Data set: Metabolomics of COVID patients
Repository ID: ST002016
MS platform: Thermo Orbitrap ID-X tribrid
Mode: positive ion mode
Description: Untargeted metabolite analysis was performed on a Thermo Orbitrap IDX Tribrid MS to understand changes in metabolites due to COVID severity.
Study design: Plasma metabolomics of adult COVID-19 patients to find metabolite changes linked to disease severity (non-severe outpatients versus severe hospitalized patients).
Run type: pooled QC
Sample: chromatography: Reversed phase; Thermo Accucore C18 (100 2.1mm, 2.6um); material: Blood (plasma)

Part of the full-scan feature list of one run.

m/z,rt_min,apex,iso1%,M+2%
108.9594,9.63,5.0e5,-,-
103.0061,9.63,2.4e5,-,-
163.9767,9.63,1.9e5,-,-
237.1097,9.63,1.6e5,-,-
88.9534,9.64,4.0e5,-,-
309.2273,9.64,3.4e5,21,-
223.0941,9.64,2.4e5,-,-
165.0911,9.64,1.7e5,-,-
331.2093,9.65,7.7e5,-,-
89.9612,9.65,5.8e5,-,-
287.2331,9.65,3.8e5,19,-
116.9595,9.65,3.4e5,-,-
209.1149,9.65,3.0e5,-,-
138.9517,9.65,2.4e5,-,-
104.9483,9.66,7.3e5,-,-
118.9549,9.66,1.9e5,-,-
106.9639,9.67,1.3e6,-,-
118.9639,9.67,6.5e5,-,-
152.9692,9.67,6.2e5,-,-
119.0191,9.67,4.9e5,-,-
154.9647,9.67,2.2e5,-,-
201.1485,9.67,1.8e5,-,-
169.1224,9.67,1.6e5,-,-
183.1016,9.67,1.5e5,-,-
120.9795,9.68,1.4e6,-,-
116.9483,9.68,1.1e6,-,-
312.2171,9.68,8.7e5,19,-
118.9437,9.68,4.2e5,-,-
235.0981,9.68,3.9e5,-,-
342.2639,9.68,2.0e5,-,-
91.9567,9.68,1.9e5,-,-
136.9542,9.69,1.5e6,-,-
70.9807,9.69,9.3e5,-,-
131.9615,9.69,8.2e5,-,-
122.9749,9.69,5.1e5,-,-
121.9873,9.69,3.6e5,-,-
144.9809,9.69,2.6e5,-,-
88.9912,9.69,1.5e5,-,-
101.0086,9.71,1.9e6,13,-
166.9849,9.71,1.5e6,-,-
133.0347,9.71,1.0e6,15,16
168.9804,9.71,5.6e5,-,-
159.9822,9.71,2.3e5,-,-
90.9488,9.71,2.0e5,-,-
109.0649,9.71,1.7e5,-,-
120.9593,9.73,2.5e5,-,-
155.0295,9.73,2.1e5,-,-
260.2009,9.73,1.8e5,-,-
230.2115,9.74,5.6e5,14,-
336.2171,9.74,5.6e5,18,-
257.0697,9.74,3.2e5,-,-
155.1066,9.75,1.2e6,9,-
195.0992,9.75,9.0e5,10,-
137.0962,9.75,2.9e5,-,-
109.1013,9.75,2.5e5,-,-
97.0650,9.75,1.8e5,-,-
95.0857,9.76,3.2e5,-,-
272.2221,9.76,3.1e5,13,-
360.2745,9.76,2.1e5,-,-
304.2847,9.77,2.6e5,26,-
205.9878,9.77,1.8e5,-,-
498.1081,9.78,2.6e5,-,-
235.0869,9.78,2.6e5,-,-
70.9807,9.79,7.7e5,-,-
173.9615,9.79,2.6e5,-,-
235.1005,9.79,2.5e5,-,-
191.9721,9.79,1.9e5,-,-
198.1489,9.80,7.3e5,14,-
314.2327,9.80,4.9e5,17,-
118.9791,9.80,2.6e5,-,-
238.1414,9.80,1.9e5,-,-
99.0443,9.80,1.6e5,-,-
519.1472,9.81,1.1e6,25,-
216.1594,9.81,2.5e5,-,-
169.0860,9.81,2.2e5,-,-
207.0652,9.82,5.4e5,12,-
535.1121,9.82,3.3e5,25,-
514.1918,9.82,2.5e5,29,-
302.2327,9.83,5.1e5,16,-
200.1645,9.83,4.5e5,-,-
132.0445,9.84,2.8e5,-,-
255.1128,9.84,1.7e5,-,-
123.0805,9.85,4.1e5,-,-
132.9583,9.85,2.8e5,-,-
310.2165,9.85,2.0e5,-,-
320.2795,9.85,1.8e5,-,-
214.2530,9.86,5.9e5,16,-
317.1893,9.86,1.6e5,-,-
363.2164,10.06,1.6e5,18,-
212.1645,10.09,3.1e5,10,-
328.2482,10.10,2.9e5,20,-
214.1802,10.11,3.7e5,13,-
331.2050,10.11,1.9e5,-,-
340.2481,10.12,2.3e5,-,-
84.9599,10.13,6.3e5,-,-
216.1958,10.13,5.0e5,11,-
274.2742,10.15,1.7e6,14,-
330.2639,10.15,2.3e5,-,-
360.2744,10.15,1.6e5,21,-
214.2530,10.17,1.6e6,15,-
300.1992,10.17,2.3e5,-,-
757.2026,10.17,2.0e5,-,-
616.1763,10.18,2.0e6,37,7
230.2478,10.18,6.2e5,13,-
177.0546,10.18,3.5e5,-,-
430.3161,10.18,2.3e5,-,-
116.9860,10.19,7.2e5,-,-
255.1590,10.19,4.6e5,15,-
158.1539,10.20,2.1e6,8,-
330.3003,10.20,2.6e5,-,-
316.2847,10.20,2.2e5,27,-
72.0723,10.20,1.7e5,-,-
302.2149,10.21,9.5e5,17,-
386.2899,10.21,5.7e5,22,-
258.2791,10.21,4.0e5,-,-
371.0198,10.21,2.0e5,-,-
368.2793,10.22,1.8e6,27,-
356.2794,10.22,5.7e5,-,-
266.1726,10.22,3.2e5,-,-
258.2063,10.22,2.7e5,-,-
315.1340,10.22,1.9e5,-,-
101.0085,10.23,7.4e5,-,-
456.3318,10.23,3.9e5,31,-
211.1693,10.23,3.0e5,-,-
298.3470,10.23,1.9e5,-,-
175.1481,10.23,1.9e5,-,-
302.3054,10.24,5.0e5,17,-
243.1954,10.24,4.5e5,22,85
282.2040,10.24,4.3e5,-,-
193.1586,10.24,3.5e5,-,-
279.0934,10.24,3.2e5,-,-
242.2115,10.24,2.7e5,-,-
250.1777,10.24,1.7e5,-,-
223.0965,10.25,1.7e6,11,-
181.0859,10.25,7.7e5,12,-
376.2592,10.25,5.3e5,21,-
223.0637,10.25,3.0e5,-,-
298.2740,10.25,2.3e5,-,-
113.0598,10.25,2.0e5,-,-
439.1273,10.25,1.6e5,-,-
323.1465,10.25,1.6e5,-,-
319.1540,10.26,5.7e5,18,-
372.2014,10.26,5.0e5,-,-
255.1226,10.26,4.4e5,-,-
388.3056,10.26,3.9e5,30,-
263.0890,10.26,3.8e5,-,-
398.2413,10.26,2.8e5,-,-
394.2950,10.26,2.7e5,-,-
337.1644,10.26,1.8e5,-,-
325.2006,10.26,1.5e5,-,-
242.2842,10.27,1.6e6,12,-
228.2685,10.27,5.9e5,25,-
458.3474,10.27,3.1e5,26,-
358.2950,10.27,2.8e5,-,-
195.1379,10.27,2.8e5,-,-
225.1961,10.27,2.4e5,-,-
329.0051,10.27,1.7e5,-,-
344.3158,10.27,1.6e5,-,-
346.0092,10.28,1.1e6,10,-
240.1958,10.28,4.7e5,23,-
330.2461,10.28,2.8e5,-,-
372.3469,10.28,1.8e5,-,-
259.1903,10.28,1.7e5,-,-
327.0082,10.28,1.6e5,-,-
314.3054,10.29,1.9e6,21,-
123.0805,10.29,7.3e5,-,-
396.3106,10.29,4.6e5,26,-
282.2792,10.29,3.5e5,-,-
331.2481,10.29,2.4e5,-,-
414.3210,10.29,1.9e5,-,-
227.1641,10.29,1.6e5,-,-
265.0836,10.29,1.5e5,-,-
300.2898,10.30,1.1e6,16,-
116.9860,10.30,9.7e5,-,-
326.3781,10.30,8.9e5,20,-
237.0793,10.30,2.7e5,-,-
167.0855,10.30,2.5e5,-,-
355.2660,10.30,2.1e5,-,-
367.9911,10.30,1.9e5,-,-
256.2998,10.30,1.9e5,-,-
271.1881,10.30,1.9e5,-,-
269.1746,10.30,1.7e5,-,-
177.0870,10.32,1.4e6,-,-
372.3106,10.32,1.2e6,23,-
209.1537,10.32,9.4e5,15,-
97.0650,10.32,4.0e5,-,-
311.1853,10.32,3.4e5,17,-
179.1066,10.32,3.0e5,-,-
330.3367,10.32,2.9e5,-,-
315.2642,10.32,2.3e5,-,-
141.0910,10.32,1.9e5,-,-
183.1379,10.33,1.9e5,-,-
311.2216,10.33,1.8e5,-,-
398.3263,10.34,9.5e5,23,-
295.1903,10.34,4.1e5,17,-
288.0040,10.34,3.3e5,-,-
286.3105,10.34,1.9e5,-,-
402.3577,10.34,1.9e5,-,-
317.1725,10.34,1.7e5,-,-
450.3212,10.34,1.7e5,-,-
84.0446,10.34,1.6e5,-,-
360.3623,10.35,5.3e5,29,-
223.1692,10.35,2.5e5,-,-
432.3106,10.35,2.3e5,-,-
99.0442,10.35,2.2e5,-,-
270.3156,10.35,1.7e5,-,-
239.1643,10.35,1.5e5,-,-
424.3419,10.36,1.6e6,30,4
119.0856,10.36,1.0e6,-,-
284.3312,10.36,1.0e6,23,-
246.1522,10.36,2.8e5,-,-
416.3369,10.36,1.8e5,-,-
153.0910,10.36,1.8e5,-,-
219.1380,10.36,1.6e5,-,-
442.3524,10.36,1.5e5,-,-
183.0804,10.37,2.0e6,16,-
171.1380,10.37,1.0e6,14,-
135.0805,10.37,6.3e5,-,-
277.2010,10.37,3.9e5,-,-
197.1536,10.37,3.3e5,-,-
295.1176,10.37,2.6e5,-,-
185.1536,10.37,2.1e5,-,-
225.0910,10.38,1.6e6,15,-
400.3419,10.38,1.6e6,25,-
279.0992,10.38,7.6e5,17,-
531.2740,10.38,3.2e5,-,-
254.2113,10.38,2.3e5,-,-
236.0692,10.38,2.2e5,-,-
397.2008,10.38,2.1e5,-,-
545.2855,10.38,1.7e5,-,-
426.3575,10.39,1.9e6,27,-
116.9482,10.39,5.7e5,-,-
239.1617,10.39,5.1e5,-,-
430.3888,10.39,3.6e5,-,-
286.1438,10.39,3.3e5,-,-
453.1671,10.39,3.0e5,39,-
483.1862,10.39,2.8e5,39,-
111.0806,10.39,2.5e5,-,-
251.1643,10.39,1.7e5,-,-
295.1905,10.39,1.7e5,-,-
173.5356,10.39,1.5e5,-,-
269.1744,10.39,1.5e5,-,-
409.1748,10.41,1.1e6,25,-
172.1696,10.41,8.2e5,-,-
446.2664,10.41,7.2e5,26,-
256.2272,10.41,3.1e5,-,-
353.2301,10.41,2.7e5,-,-
87.0806,10.42,1.5e6,-,-
267.1567,10.42,4.8e5,-,-
253.1797,10.42,3.9e5,-,-
295.2268,10.42,3.7e5,-,-
337.0750,10.42,3.3e5,-,-
312.3625,10.42,3.0e5,-,-
249.1824,10.42,2.9e5,-,-
227.1642,10.42,2.4e5,-,-
347.2214,10.42,2.1e5,-,-
211.1329,10.42,1.9e5,-,-
195.1008,10.42,1.7e5,-,-
409.2562,10.42,1.6e5,-,-
329.2301,10.42,1.5e5,-,-
237.1849,10.43,7.2e5,17,-
458.4201,10.43,5.0e5,39,-
430.2951,10.43,4.9e5,23,-
228.1958,10.43,4.1e5,-,-
211.1693,10.43,3.5e5,-,-
229.1798,10.43,3.5e5,-,-
279.1932,10.43,3.2e5,-,-
283.1540,10.43,3.0e5,-,-
167.1430,10.43,2.1e5,-,-
237.1460,10.43,1.9e5,-,-
259.1668,10.43,1.9e5,-,-
448.3056,10.45,9.3e5,26,-
251.1277,10.45,8.4e5,-,-
488.2982,10.45,7.8e5,29,-
199.1692,10.45,4.8e5,-,-
335.2194,10.45,4.1e5,-,-
291.1204,10.45,3.6e5,-,-
181.1587,10.45,3.4e5,-,-
155.1066,10.45,3.1e5,-,-
283.1881,10.45,2.7e5,-,-
355.2658,10.45,2.7e5,-,-
209.1172,10.45,2.4e5,-,-
336.2532,10.45,2.2e5,-,-
137.0961,10.45,2.1e5,-,-
351.1777,10.45,2.0e5,-,-
235.1667,10.45,2.0e5,-,-
488.2857,10.45,2.0e5,-,-
257.2111,10.45,2.0e5,-,-
139.0754,10.45,1.9e5,-,-
181.1223,10.45,1.9e5,-,-
428.3734,10.45,1.8e5,-,-
183.1743,10.45,1.7e5,-,-
370.3466,10.45,1.7e5,-,-
164.9844,10.45,1.5e5,-,-
106.9639,10.46,8.4e5,-,-
221.1173,10.46,8.1e5,18,-
251.1618,10.46,3.6e5,-,-
221.1512,10.46,3.5e5,-,-
339.1954,10.46,2.2e5,-,-
167.0703,10.46,2.2e5,-,-
241.1789,10.46,1.9e5,-,-
101.0599,10.46,1.5e5,-,-
299.1619,10.47,1.6e6,20,-
195.1015,10.47,1.1e6,-,-
143.0815,10.47,1.1e6,-,-
359.2404,10.47,3.7e5,-,-
203.1067,10.47,3.3e5,-,-
245.1598,10.47,2.3e5,-,-
341.2505,10.47,1.7e5,-,-
207.1358,10.47,1.7e5,-,-
365.2299,10.47,1.7e5,-,-
229.2274,10.47,1.6e5,-,-
150.9688,10.47,1.5e5,-,-
309.2058,10.48,4.3e5,-,-
279.1102,10.48,2.9e5,-,-
139.1118,10.48,2.7e5,-,-
161.0961,10.48,2.5e5,-,-
125.0962,10.48,2.0e5,-,-
351.2143,10.48,2.0e5,-,-
199.1329,10.48,1.8e5,-,-
425.2691,10.48,1.7e5,-,-
381.2611,10.48,1.6e5,-,-
247.0839,10.48,1.6e5,-,-
251.2004,10.48,1.6e5,-,-
273.2061,10.49,1.5e6,20,-
123.0805,10.49,1.0e6,-,-
259.1903,10.49,8.0e5,16,-
231.1591,10.49,4.4e5,-,-
198.1852,10.49,2.3e5,-,-
323.2195,10.49,2.2e5,-,-
186.1852,10.49,2.1e5,-,-
223.1693,10.49,1.9e5,-,-
219.1744,10.50,1.0e6,21,-
249.1844,10.50,6.3e5,-,-
121.1013,10.50,4.6e5,-,-
225.1849,10.50,2.6e5,-,-
457.2773,10.50,2.6e5,-,-
302.2690,10.50,2.3e5,-,-
113.0962,10.50,2.2e5,-,-
81.0701,10.50,2.1e5,-,-
393.2430,10.50,2.1e5,-,-
272.2584,10.50,1.9e5,-,-
109.0649,10.50,1.9e5,-,-
125.0598,10.50,1.7e5,-,-
179.1794,10.50,1.7e5,-,-
116.0707,10.50,1.7e5,-,-
116.9860,10.51,1.3e6,-,-
281.1385,10.51,1.0e6,21,-
163.1481,10.51,8.4e5,-,-
251.2369,10.51,7.9e5,19,-
411.0936,10.51,7.5e5,30,17
297.0825,10.51,5.1e5,-,-
373.2736,10.51,5.0e5,-,-
323.2068,10.51,5.0e5,-,-
109.1013,10.51,4.7e5,-,-
213.1849,10.51,4.6e5,-,-
95.0857,10.51,4.6e5,-,-
456.2743,10.51,4.3e5,-,-
357.1570,10.51,3.5e5,-,-
195.1742,10.51,3.4e5,-,-
265.1774,10.51,3.0e5,-,-
241.1799,10.51,2.7e5,-,-
115.0755,10.51,2.7e5,-,-
107.0857,10.51,2.6e5,-,-
389.1116,10.51,2.3e5,-,-
349.2350,10.51,2.3e5,-,-
149.1325,10.51,2.2e5,-,-
339.1842,10.51,2.1e5,-,-
353.2504,10.51,2.1e5,-,-
153.1273,10.51,1.9e5,-,-
421.2923,10.51,1.8e5,-,-
133.0648,10.51,1.7e5,-,-
282.2509,10.51,1.7e5,-,-
403.3205,10.51,1.5e5,-,-
431.2767,10.51,1.5e5,-,-
267.1931,10.52,4.6e5,-,-
131.0816,10.52,3.9e5,-,-
241.2162,10.52,3.9e5,-,-
351.0905,10.52,3.8e5,-,-
123.1169,10.52,3.3e5,-,-
395.2587,10.52,2.9e5,-,-
240.2321,10.52,2.3e5,-,-
383.2040,10.52,2.0e5,-,-
135.1169,10.52,1.8e5,-,-
243.1355,10.52,1.6e5,-,-
353.2675,10.52,1.6e5,-,-
177.1638,10.52,1.6e5,-,-
363.2506,10.52,1.5e5,-,-
414.3001,10.53,7.0e5,34,-
129.0659,10.53,3.8e5,-,-
267.1720,10.53,2.7e5,-,-
229.0859,10.53,2.6e5,-,-
188.1645,10.53,2.3e5,-,-
349.2713,10.53,2.0e5,-,-
245.2111,10.53,1.9e5,-,-
251.1998,10.53,1.7e5,-,-
365.2660,10.54,1.2e6,21,-
472.3032,10.54,1.1e6,26,-
409.2924,10.54,8.5e5,24,-
281.2475,10.54,6.9e5,-,-
